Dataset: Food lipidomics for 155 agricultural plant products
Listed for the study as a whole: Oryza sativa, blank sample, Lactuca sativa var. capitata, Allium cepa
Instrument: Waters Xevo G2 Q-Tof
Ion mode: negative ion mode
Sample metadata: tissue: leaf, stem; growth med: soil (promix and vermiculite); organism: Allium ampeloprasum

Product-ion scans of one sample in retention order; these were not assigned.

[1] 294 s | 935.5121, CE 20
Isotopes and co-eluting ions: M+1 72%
m/z, Abundance
935.524, 100
541.222, 45
526.169, 20
542.218, 15
890.515, 12
613.243, 9
543.216, 7
553.233, 7
614.227, 7
541.176, 6
613.205, 5
540.201, 4
889.512, 4
563.216, 3
527.200, 3
564.207, 3
468.168, 3
540.310, 3
556.191, 2
582.227, 2
613.172, 2
481.188, 2
914.438, 2
357.079, 2
537.221, 2
523.201, 2
536.539, 2
641.202, 2

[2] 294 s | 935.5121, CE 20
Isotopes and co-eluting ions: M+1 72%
m/z, Abundance
935.523, 100
541.215, 27
542.216, 11
889.518, 10
340.361, 9
540.187, 7
526.180, 7
890.530, 6
372.341, 5
613.217, 5
540.229, 4
612.221, 4
891.557, 4
891.715, 4
246.890, 2
890.491, 2
527.206, 2
469.150, 2
892.514, 2
484.211, 2
615.252, 2
537.220, 2
552.247, 1
483.218, 1
564.301, 1
297.914, 1
575.949, 1
120.934, 1

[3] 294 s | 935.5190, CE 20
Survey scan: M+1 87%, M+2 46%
m/z, Abundance
935.526, 100
541.214, 37
526.185, 29
542.210, 18
540.214, 13
928.706, 9
528.196, 8
612.224, 8
483.174, 6
528.166, 6
613.233, 5
527.185, 4
615.265, 4
890.508, 4
515.144, 4
539.201, 3
599.113, 3
191.010, 3
536.214, 3
889.464, 3
581.198, 3
543.209, 2
904.024, 2
595.215, 2
889.555, 2
554.193, 2
920.724, 2
485.198, 2

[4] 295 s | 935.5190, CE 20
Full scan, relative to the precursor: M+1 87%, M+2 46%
m/z, Abundance
935.520, 100
541.211, 22
613.226, 15
532.858, 14
526.184, 9
612.222, 9
539.177, 7
614.239, 6
542.222, 5
527.193, 5
528.192, 5
889.518, 4
511.179, 3
891.507, 3
540.223, 2
890.514, 2
453.708, 2
469.162, 2
555.227, 2
599.199, 2
482.204, 2
149.985, 1
537.181, 1
541.484, 1
892.544, 1
598.189, 1
580.208, 1
468.165, 1

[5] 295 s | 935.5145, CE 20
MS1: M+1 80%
m/z, Abundance
935.514, 100
541.219, 46
526.183, 14
540.215, 10
527.192, 9
542.195, 9
614.229, 8
891.531, 6
542.229, 6
889.539, 5
613.231, 4
543.200, 4
612.220, 4
536.203, 3
528.187, 2
519.209, 2
553.185, 2
485.222, 2
509.191, 2
541.468, 2
601.209, 2
564.184, 2
889.453, 1
525.169, 1
891.595, 1
521.240, 1
887.471, 1
496.206, 1

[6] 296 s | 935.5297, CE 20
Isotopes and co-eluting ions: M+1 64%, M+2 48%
m/z, Abundance
542.216, 100
541.208, 91
526.197, 43
483.206, 21
543.210, 21
889.501, 19
612.253, 18
319.997, 17
597.245, 16
890.503, 15
540.205, 11
527.202, 11
133.041, 9
891.521, 9
527.174, 8
613.236, 8
541.256, 7
595.232, 7
507.184, 7
277.208, 6
735.829, 6
255.927, 5
541.161, 5
544.217, 5
712.377, 5
470.097, 5
495.154, 5
587.067, 5

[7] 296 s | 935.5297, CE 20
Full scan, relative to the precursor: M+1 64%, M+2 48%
m/z, Abundance
935.521, 100
541.209, 31
542.213, 15
527.204, 11
614.229, 8
526.196, 7
613.246, 6
891.518, 4
890.517, 4
892.860, 4
612.232, 3
919.497, 3
299.907, 3
299.869, 3
543.216, 3
494.183, 3
889.497, 3
603.930, 3
564.195, 2
899.273, 2
507.165, 2
541.388, 2
540.229, 2
615.249, 2
104.140, 2
514.200, 2
202.902, 1
919.465, 1

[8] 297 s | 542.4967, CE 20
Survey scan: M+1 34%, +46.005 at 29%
m/z, Abundance
542.499, 100
422.441, 21
423.435, 6
106.048, 5
372.282, 2
422.357, 1
424.434, 1
259.782, 1
119.057, 1
167.147, 1
367.726, 1

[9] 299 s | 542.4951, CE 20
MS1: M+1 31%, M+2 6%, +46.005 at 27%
m/z, Abundance
542.499, 100
422.439, 11
423.435, 5
106.041, 1
340.085, 1
168.039, 1
346.842, 1
178.845, 1
344.108, 1
533.757, 1
119.050, 1
420.898, 1
299.357, 1
427.965, 1
289.915, 1
260.090, 1
285.176, 1

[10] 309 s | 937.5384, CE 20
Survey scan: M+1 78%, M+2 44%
m/z, Abundance
937.535, 100
541.212, 32
526.182, 17
891.776, 12
543.211, 9
540.203, 9
542.206, 9
892.528, 9
613.225, 8
527.199, 7
891.525, 7
612.212, 3
529.184, 3
614.261, 3
542.041, 3
445.206, 3
893.541, 2
137.010, 2
540.247, 2
539.185, 2
536.197, 2
453.695, 1
539.338, 1
528.190, 1
581.223, 1
529.426, 1
537.212, 1
583.210, 1

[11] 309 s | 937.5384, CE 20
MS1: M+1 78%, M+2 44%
m/z, Abundance
937.536, 100
541.208, 29
542.214, 13
526.187, 9
892.525, 7
540.201, 7
891.539, 6
612.245, 6
613.238, 5
543.198, 4
528.193, 3
527.191, 3
893.520, 2
483.197, 2
731.201, 2
614.225, 2
537.210, 1
563.210, 1
595.209, 1
644.239, 1
580.216, 1
905.165, 1
621.354, 1
634.939, 1
876.416, 1
891.654, 1
536.211, 1
543.251, 1

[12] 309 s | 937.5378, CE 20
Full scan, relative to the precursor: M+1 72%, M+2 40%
m/z, Abundance
937.535, 100
541.209, 32
542.213, 14
526.190, 11
891.525, 9
540.200, 8
613.234, 7
612.224, 7
892.533, 5
527.191, 5
543.207, 4
536.200, 3
893.519, 3
528.186, 3
537.206, 3
615.242, 2
614.234, 2
539.203, 2
528.394, 2
893.569, 1
613.463, 1
582.218, 1
482.195, 1
541.441, 1
483.207, 1
529.875, 1
538.214, 1
595.216, 1

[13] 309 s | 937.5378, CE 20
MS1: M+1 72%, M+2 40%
m/z, Abundance
937.534, 100
541.209, 31
526.188, 18
542.210, 15
540.202, 8
891.528, 8
892.534, 7
612.231, 6
613.222, 6
527.189, 5
543.206, 5
893.540, 3
614.227, 2
615.236, 2
536.200, 1
539.195, 1
528.213, 1
595.210, 1
483.205, 1
525.175, 1
509.337, 1
467.164, 1
614.280, 1
581.220, 1
528.175, 1
554.208, 1
509.184, 1
509.490, 1

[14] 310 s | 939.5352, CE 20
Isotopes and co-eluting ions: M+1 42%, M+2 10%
m/z, Abundance
939.541, 100
937.535, 50
542.216, 34
541.206, 26
543.209, 19
527.189, 14
526.186, 10
892.532, 10
528.182, 8
614.235, 8
540.200, 8
893.526, 7
544.213, 5
613.232, 5
891.531, 4
615.234, 4
612.220, 3
894.535, 3
529.170, 2
539.188, 2
468.190, 2
538.210, 2
537.216, 2
482.206, 2
509.190, 1
597.245, 1
485.208, 1
528.279, 1

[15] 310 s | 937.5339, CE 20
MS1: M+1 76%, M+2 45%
m/z, Abundance
937.535, 100
541.209, 31
542.211, 14
526.186, 12
891.529, 8
540.202, 7
612.222, 7
892.527, 6
527.187, 5
543.211, 5
613.232, 5
893.528, 4
614.231, 3
528.188, 2
537.212, 2
539.200, 1
596.234, 1
536.203, 1
483.202, 1
580.187, 1
595.222, 1
538.226, 1
613.329, 1
468.210, 1
582.219, 1
510.195, 1
555.219, 1
581.201, 1

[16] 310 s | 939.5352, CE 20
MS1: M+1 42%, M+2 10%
m/z, Abundance
939.534, 100
937.530, 55
542.209, 35
541.210, 33
543.210, 17
526.187, 16
892.532, 13
527.190, 12
613.225, 10
893.533, 8
528.187, 6
614.227, 6
540.202, 6
612.223, 5
891.534, 4
544.216, 4
894.524, 4
539.199, 3
538.217, 2
596.226, 2
529.187, 2
468.179, 2
469.177, 2
615.247, 1
483.207, 1
895.542, 1
581.203, 1
510.212, 1

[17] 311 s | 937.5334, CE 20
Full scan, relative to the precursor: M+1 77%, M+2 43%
m/z, Abundance
937.535, 100
541.209, 31
542.212, 15
526.187, 13
891.528, 8
540.202, 7
613.230, 6
527.187, 6
892.531, 6
612.217, 6
543.210, 5
893.529, 4
614.230, 3
528.177, 3
539.197, 2
483.197, 1
536.203, 1
537.206, 1
495.194, 1
597.221, 1
509.179, 1
563.192, 1
615.238, 1
484.201, 1
595.224, 1
894.533, 1
538.219, 1
542.376, 1

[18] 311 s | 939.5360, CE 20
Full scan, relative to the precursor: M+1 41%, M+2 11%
m/z, Abundance
939.538, 100
937.534, 54
542.213, 30
541.208, 28
543.210, 18
527.188, 14
526.185, 12
892.533, 11
893.530, 9
540.202, 8
528.186, 8
614.228, 8
613.228, 7
612.222, 5
891.538, 4
544.206, 4
894.536, 3
615.226, 3
539.203, 2
529.190, 2
483.195, 1
484.198, 1
937.668, 1
537.212, 1
342.052, 1
895.528, 1
485.202, 1
468.177, 1

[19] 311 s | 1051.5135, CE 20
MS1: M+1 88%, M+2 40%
m/z, Abundance
158.975, 100
1051.512, 23
100.935, 11
159.980, 8
697.184, 7
927.487, 6
159.133, 5
159.042, 3
994.467, 3
530.214, 3
159.970, 3
160.118, 3
993.453, 3
647.127, 2
158.918, 2
648.141, 2
101.938, 2
101.925, 1
666.132, 1
918.541, 1
976.526, 1
202.000, 1
975.479, 1

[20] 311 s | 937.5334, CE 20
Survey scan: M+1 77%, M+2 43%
m/z, Abundance
937.535, 100
541.211, 31
542.213, 13
526.188, 13
891.531, 8
540.201, 6
527.188, 6
543.212, 6
892.529, 6
612.224, 5
613.229, 5
893.532, 4
614.232, 3
528.187, 2
539.197, 2
615.232, 1
537.211, 1
483.204, 1
595.220, 1
509.190, 1
538.213, 1
582.209, 1
563.193, 1
536.209, 1
894.540, 1

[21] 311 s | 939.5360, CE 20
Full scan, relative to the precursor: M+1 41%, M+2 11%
m/z, Abundance
939.537, 100
937.534, 51
541.210, 31
542.212, 30
543.213, 18
526.185, 13
527.190, 12
892.532, 12
893.536, 9
613.231, 8
528.191, 8
614.225, 7
540.200, 7
612.223, 5
891.526, 5
894.534, 4
544.214, 4
615.232, 3
539.201, 3
537.211, 3
529.180, 2
483.204, 2
538.212, 2
596.227, 1
509.183, 1
616.240, 1
895.533, 1
937.684, 1

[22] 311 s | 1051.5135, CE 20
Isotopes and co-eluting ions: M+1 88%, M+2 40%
m/z, Abundance
158.975, 100
100.935, 16
697.155, 12
101.931, 7
696.141, 4
698.157, 4
159.973, 4
157.052, 3
995.479, 3
994.468, 3
157.989, 3
977.465, 3
159.138, 3
667.148, 2
943.485, 2
994.519, 2
158.060, 2
698.187, 2
160.974, 1
666.145, 1
977.410, 1
648.121, 1
621.135, 1

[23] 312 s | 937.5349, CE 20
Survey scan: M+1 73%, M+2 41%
m/z, Abundance
937.534, 100
541.210, 32
542.211, 15
526.187, 14
891.529, 9
540.202, 8
543.210, 7
613.229, 7
527.190, 6
892.531, 6
612.221, 5
893.535, 4
614.234, 4
528.186, 3
539.195, 2
483.205, 1
537.220, 1
595.225, 1
615.236, 1
563.191, 1
509.186, 1
536.208, 1
468.186, 1
484.199, 1
482.195, 1
538.218, 1
582.208, 1
580.190, 1

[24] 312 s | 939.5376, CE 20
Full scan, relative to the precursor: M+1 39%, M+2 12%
m/z, Abundance
939.537, 100
937.535, 55
542.212, 31
541.211, 31
543.211, 18
526.188, 16
527.190, 14
892.533, 11
893.535, 9
528.186, 8
613.228, 7
540.203, 7
891.530, 6
544.216, 5
614.232, 5
894.539, 4
612.222, 4
615.231, 4
539.202, 3
529.190, 2
483.203, 2
537.214, 2
538.215, 2
469.182, 1
510.196, 1
616.232, 1
482.197, 1
582.210, 1

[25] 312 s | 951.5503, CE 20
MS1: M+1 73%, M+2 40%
m/z, Abundance
951.551, 100
541.213, 30
526.190, 12
542.211, 12
527.183, 9
540.200, 5
556.215, 5
891.543, 5
613.221, 4
543.215, 4
892.532, 4
612.245, 4
614.236, 3
483.210, 3
595.228, 2
497.195, 2
541.148, 2
468.200, 2
893.533, 2
891.510, 2
495.198, 2
539.235, 2
482.211, 2
596.238, 1
405.158, 1
564.214, 1
485.196, 1
677.234, 1

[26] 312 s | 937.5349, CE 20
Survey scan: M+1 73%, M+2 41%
m/z, Abundance
937.536, 100
541.211, 31
542.214, 14
526.189, 13
891.532, 8
540.202, 7
527.191, 6
892.537, 6
543.214, 5
613.232, 5
612.227, 5
893.538, 4
614.232, 3
528.188, 3
539.198, 2
615.243, 1
537.216, 1
483.203, 1
538.222, 1
595.220, 1
536.208, 1
582.218, 1
596.229, 1
468.188, 1
484.204, 1
509.183, 1
563.201, 1

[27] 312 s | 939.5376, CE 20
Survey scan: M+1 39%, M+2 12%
m/z, Abundance
939.540, 100
937.537, 58
541.210, 33
542.211, 33
543.214, 20
526.187, 15
527.189, 13
892.534, 13
613.228, 10
528.190, 8
540.201, 8
614.231, 7
893.534, 7
612.223, 5
894.537, 5
891.530, 4
544.215, 4
615.232, 4
539.205, 3
529.194, 2
616.234, 2
537.215, 2
538.218, 2
483.210, 1
895.548, 1
596.225, 1
484.202, 1
482.198, 1

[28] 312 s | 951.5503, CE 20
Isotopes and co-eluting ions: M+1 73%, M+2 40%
m/z, Abundance
951.555, 100
541.209, 25
542.206, 15
526.181, 10
891.521, 7
892.523, 7
540.206, 6
934.853, 5
614.233, 5
468.177, 4
893.533, 4
612.230, 3
528.193, 2
526.220, 2
543.213, 2
613.228, 2
539.205, 2
527.182, 2
556.411, 2
483.203, 1
600.255, 1
540.553, 1
655.260, 1
484.213, 1
554.215, 1
579.176, 1
541.154, 1
537.220, 1

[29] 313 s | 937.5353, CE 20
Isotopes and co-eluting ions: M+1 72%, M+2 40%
m/z, Abundance
937.533, 100
541.208, 33
526.185, 15
542.211, 14
891.526, 9
540.202, 7
527.188, 7
892.529, 6
543.209, 6
613.230, 5
612.224, 5
893.533, 4
614.233, 4
528.186, 2
539.192, 2
537.208, 2
483.205, 1
615.232, 1
536.207, 1
509.188, 1
563.190, 1
595.219, 1
538.212, 1
468.179, 1
580.193, 1
597.228, 1
894.537, 1
482.189, 1

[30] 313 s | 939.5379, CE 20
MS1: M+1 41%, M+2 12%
m/z, Abundance
939.537, 100
937.534, 57
542.212, 35
541.210, 32
543.209, 19
527.188, 14
526.189, 14
892.532, 11
893.530, 9
613.229, 9
528.187, 8
614.229, 8
540.204, 7
612.226, 5
891.530, 5
544.213, 5
894.539, 5
615.233, 3
539.201, 2
537.213, 2
483.197, 2
529.194, 2
538.218, 2
582.199, 1
536.210, 1
468.180, 1
597.225, 1
596.228, 1

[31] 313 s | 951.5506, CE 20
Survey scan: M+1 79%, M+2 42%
m/z, Abundance
951.549, 100
541.206, 37
542.219, 19
526.186, 16
543.219, 11
540.198, 10
891.518, 6
612.223, 6
893.522, 5
892.521, 4
556.194, 4
528.181, 4
905.561, 3
527.186, 3
483.203, 3
570.226, 3
613.226, 3
468.184, 3
892.568, 3
539.195, 2
147.090, 2
509.186, 2
537.219, 2
510.178, 2
847.479, 2
614.243, 2
538.241, 2
536.208, 2

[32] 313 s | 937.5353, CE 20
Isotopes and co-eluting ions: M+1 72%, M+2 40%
m/z, Abundance
937.536, 100
541.210, 30
526.187, 14
542.213, 13
891.531, 8
540.202, 7
527.190, 7
613.230, 6
543.211, 6
892.533, 6
612.224, 5
614.231, 4
893.535, 4
528.188, 3
539.195, 2
537.217, 1
483.204, 1
615.233, 1
536.210, 1
509.185, 1
563.200, 1
595.224, 1
484.207, 1
538.216, 1
582.209, 1

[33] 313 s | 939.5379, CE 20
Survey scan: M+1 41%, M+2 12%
m/z, Abundance
939.538, 100
937.534, 53
541.210, 32
542.212, 31
543.211, 17
526.188, 13
527.191, 13
892.532, 12
893.534, 9
540.202, 8
528.188, 8
614.227, 7
613.230, 7
612.222, 4
544.213, 4
615.234, 4
891.532, 4
894.536, 4
539.197, 2
529.187, 2
537.214, 2
538.215, 2
467.173, 1
895.543, 1
483.203, 1
484.209, 1
469.174, 1
510.195, 1

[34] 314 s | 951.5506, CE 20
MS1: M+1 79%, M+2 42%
m/z, Abundance
951.552, 100
541.216, 31
526.184, 20
542.208, 17
527.200, 9
543.212, 7
891.531, 6
612.223, 5
540.208, 5
893.523, 5
892.541, 4
539.170, 4
601.184, 3
613.231, 3
537.211, 2
538.215, 2
485.236, 2
906.528, 2
528.194, 2
554.189, 2
468.186, 2
555.204, 2
628.441, 2
484.200, 1
539.198, 1
596.223, 1
482.196, 1
527.509, 1

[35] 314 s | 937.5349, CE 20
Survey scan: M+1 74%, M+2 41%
m/z, Abundance
937.535, 100
541.210, 30
542.214, 14
526.187, 14
891.528, 8
540.204, 7
892.531, 7
613.230, 6
527.190, 6
543.211, 6
612.225, 6
893.531, 4
614.236, 3
528.189, 2
539.191, 2
537.211, 2
483.196, 1
615.232, 1
582.197, 1
538.215, 1
509.188, 1
595.222, 1
536.207, 1
894.543, 1
484.206, 1
510.188, 1
468.176, 1

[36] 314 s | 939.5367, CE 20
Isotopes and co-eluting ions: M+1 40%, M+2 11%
m/z, Abundance
939.536, 100
937.534, 57
542.209, 33
541.207, 30
543.210, 17
526.188, 14
527.189, 13
892.531, 10
893.529, 9
528.185, 9
614.229, 8
613.225, 8
540.204, 8
891.526, 5
612.223, 5
544.214, 4
894.536, 4
615.230, 3
537.213, 2
539.204, 2
529.185, 2
538.215, 2
468.181, 1
484.205, 1
895.541, 1
616.236, 1
481.184, 1
482.189, 1

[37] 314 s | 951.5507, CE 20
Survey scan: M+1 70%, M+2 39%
m/z, Abundance
951.547, 100
541.202, 37
891.526, 14
542.204, 14
526.186, 14
543.195, 11
613.231, 11
540.193, 10
892.528, 8
893.515, 8
526.140, 5
527.202, 4
612.220, 4
614.223, 4
468.184, 4
528.185, 3
483.207, 3
536.204, 2
614.254, 2
529.256, 2
467.177, 2
529.200, 2
581.208, 2
818.999, 2
615.229, 2
526.392, 2
513.346, 2
527.170, 2

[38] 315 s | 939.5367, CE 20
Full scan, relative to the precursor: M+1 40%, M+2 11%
m/z, Abundance
939.536, 100
937.534, 58
541.210, 32
542.211, 32
543.210, 16
527.191, 13
526.188, 13
892.531, 11
893.532, 9
528.188, 8
540.201, 8
613.225, 8
614.230, 7
894.529, 5
544.219, 5
612.227, 4
891.535, 4
615.227, 4
539.196, 2
529.188, 2
538.213, 2
537.224, 2
483.193, 1
582.208, 1
895.546, 1
616.230, 1
892.669, 1
597.217, 1

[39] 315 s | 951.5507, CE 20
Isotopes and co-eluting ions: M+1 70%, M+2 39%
m/z, Abundance
951.547, 100
541.208, 27
526.182, 16
542.215, 15
612.219, 11
891.532, 10
613.221, 9
527.191, 7
540.210, 5
892.525, 5
613.196, 3
556.205, 3
614.213, 3
482.200, 3
527.168, 2
537.213, 2
539.191, 2
905.486, 2
893.544, 2
468.166, 2
543.208, 2
737.451, 1
595.251, 1
554.178, 1
569.166, 1
564.196, 1
615.406, 1
483.204, 1

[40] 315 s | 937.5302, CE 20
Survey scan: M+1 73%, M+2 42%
m/z, Abundance
937.532, 100
541.209, 31
542.212, 15
526.186, 13
891.527, 9
540.200, 7
892.530, 7
527.188, 6
543.210, 5
613.225, 5
612.222, 5
614.231, 3
893.533, 3
528.188, 3
539.197, 2
509.182, 1
483.202, 1
536.206, 1
468.179, 1
615.240, 1
595.221, 1
537.211, 1
538.213, 1
599.201, 1
563.199, 1
467.191, 1
580.197, 1
564.189, 1

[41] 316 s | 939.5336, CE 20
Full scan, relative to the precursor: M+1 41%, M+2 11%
m/z, Abundance
939.531, 100
937.529, 54
541.207, 31
542.208, 29
543.210, 17
526.183, 12
527.188, 10
892.526, 10
540.197, 8
893.530, 8
613.230, 7
528.188, 6
614.226, 6
894.536, 5
891.527, 4
612.223, 4
544.212, 4
615.230, 3
529.188, 2
539.203, 2
483.202, 1
484.195, 1
537.209, 1
509.184, 1
563.191, 1
468.172, 1
937.781, 1
616.244, 1

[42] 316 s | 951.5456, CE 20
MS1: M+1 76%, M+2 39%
m/z, Abundance
951.540, 100
541.208, 26
526.188, 15
891.516, 12
542.213, 10
540.192, 9
612.220, 6
613.233, 6
614.222, 4
543.216, 4
483.195, 4
557.198, 4
595.231, 2
892.495, 2
527.187, 2
555.185, 2
581.201, 2
587.193, 2
726.927, 2
570.211, 1
581.239, 1
528.332, 1
833.532, 1
556.203, 1
893.496, 1
482.194, 1
582.180, 1
541.152, 1

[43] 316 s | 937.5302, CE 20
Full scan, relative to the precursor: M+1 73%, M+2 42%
m/z, Abundance
937.533, 100
541.209, 27
542.211, 15
526.188, 12
891.528, 8
540.200, 6
543.212, 6
613.227, 6
612.224, 5
527.188, 5
892.533, 5
893.529, 3
614.230, 2
528.188, 2
483.206, 2
539.196, 2
537.217, 1
509.190, 1
615.225, 1
468.173, 1
481.190, 1
538.219, 1
595.228, 1

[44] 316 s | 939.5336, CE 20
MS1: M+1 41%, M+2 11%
m/z, Abundance
939.535, 100
937.532, 54
541.211, 29
542.211, 28
543.211, 16
526.186, 13
527.188, 12
892.531, 11
893.534, 10
540.204, 8
528.188, 8
613.229, 7
614.232, 7
612.225, 5
544.217, 4
891.526, 4
894.535, 3
615.237, 2
529.199, 2
537.214, 2
483.204, 2
538.224, 2
539.219, 1
895.538, 1
595.194, 1
509.178, 1
584.242, 1
597.235, 1

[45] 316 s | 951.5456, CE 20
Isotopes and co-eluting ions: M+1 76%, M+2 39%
m/z, Abundance
951.546, 100
541.207, 45
542.213, 20
540.185, 9
526.188, 7
891.524, 6
527.181, 5
546.368, 4
613.230, 3
893.542, 3
936.367, 3
484.206, 3
543.194, 3
564.197, 2
587.827, 2
892.520, 2
563.194, 2
860.489, 2
905.850, 2
894.551, 2
509.243, 2
905.510, 2
544.026, 1
614.257, 1
891.651, 1
612.600, 1
816.499, 1
555.388, 1

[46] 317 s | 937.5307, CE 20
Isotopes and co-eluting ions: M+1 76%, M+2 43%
m/z, Abundance
937.529, 100
541.208, 30
542.211, 13
526.188, 12
891.530, 7
527.184, 7
892.532, 6
540.200, 6
543.208, 5
613.229, 5
612.223, 4
893.531, 4
614.235, 2
528.187, 2
539.197, 2
483.202, 1
537.205, 1
582.203, 1
595.205, 1
509.187, 1
468.187, 1
615.235, 1
539.227, 1
581.199, 1
596.226, 1
554.214, 1
482.200, 1
563.188, 1

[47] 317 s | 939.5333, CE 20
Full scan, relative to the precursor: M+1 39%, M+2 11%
m/z, Abundance
939.537, 100
937.532, 50
541.209, 30
542.212, 29
543.210, 15
526.190, 12
892.532, 12
527.191, 11
528.191, 8
613.223, 7
893.527, 7
614.232, 6
540.202, 6
891.521, 4
612.223, 4
615.229, 3
544.217, 3
894.534, 3
539.200, 2
612.250, 2
483.204, 2
895.538, 1
529.172, 1
582.202, 1
536.212, 1
537.222, 1
539.173, 1
538.218, 1

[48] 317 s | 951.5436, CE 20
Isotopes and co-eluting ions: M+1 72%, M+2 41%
m/z, Abundance
951.548, 100
542.195, 26
541.212, 18
528.198, 14
892.528, 10
526.186, 10
543.204, 8
891.536, 6
540.203, 5
484.189, 5
317.198, 5
257.059, 4
509.194, 4
596.249, 4
612.225, 4
614.225, 3
554.255, 3
541.273, 3
539.194, 3
556.176, 3
893.494, 2
527.191, 2
411.295, 2
577.150, 2
627.221, 2
523.177, 1
500.987, 1
668.495, 1

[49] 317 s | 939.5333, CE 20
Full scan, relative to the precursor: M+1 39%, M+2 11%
m/z, Abundance
939.535, 100
937.526, 50
541.210, 34
542.210, 30
543.212, 15
527.194, 13
892.535, 11
526.187, 10
528.194, 8
540.195, 8
893.538, 7
613.234, 6
614.236, 5
891.524, 4
544.212, 4
615.229, 4
537.211, 2
894.543, 2
539.198, 2
612.229, 2
538.221, 1
510.193, 1
529.183, 1
895.517, 1
597.223, 1
612.193, 1
616.230, 1
483.540, 1

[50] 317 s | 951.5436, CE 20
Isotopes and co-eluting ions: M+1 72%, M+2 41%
m/z, Abundance
951.554, 100
541.209, 19
526.195, 12
613.224, 11
483.186, 11
542.219, 11
893.545, 9
891.524, 8
614.197, 6
613.251, 5
595.218, 5
540.180, 4
612.220, 4
468.173, 4
892.531, 4
528.197, 3
555.209, 3
539.197, 3
485.205, 2
526.409, 2
536.210, 2
509.196, 2
557.177, 2
469.169, 1
527.197, 1
626.183, 1
484.211, 1
580.213, 1

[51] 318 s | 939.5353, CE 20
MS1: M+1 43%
m/z, Abundance
939.535, 100
937.531, 55
541.210, 34
542.211, 28
527.183, 15
543.211, 13
892.526, 10
526.186, 9
528.191, 6
613.227, 6
893.537, 6
540.203, 5
615.241, 4
612.228, 4
614.238, 4
544.216, 4
891.511, 3
894.524, 3
537.219, 3
614.205, 2
539.199, 1
538.204, 1
597.330, 1
484.205, 1
537.183, 1
536.196, 1
565.201, 1
564.180, 1
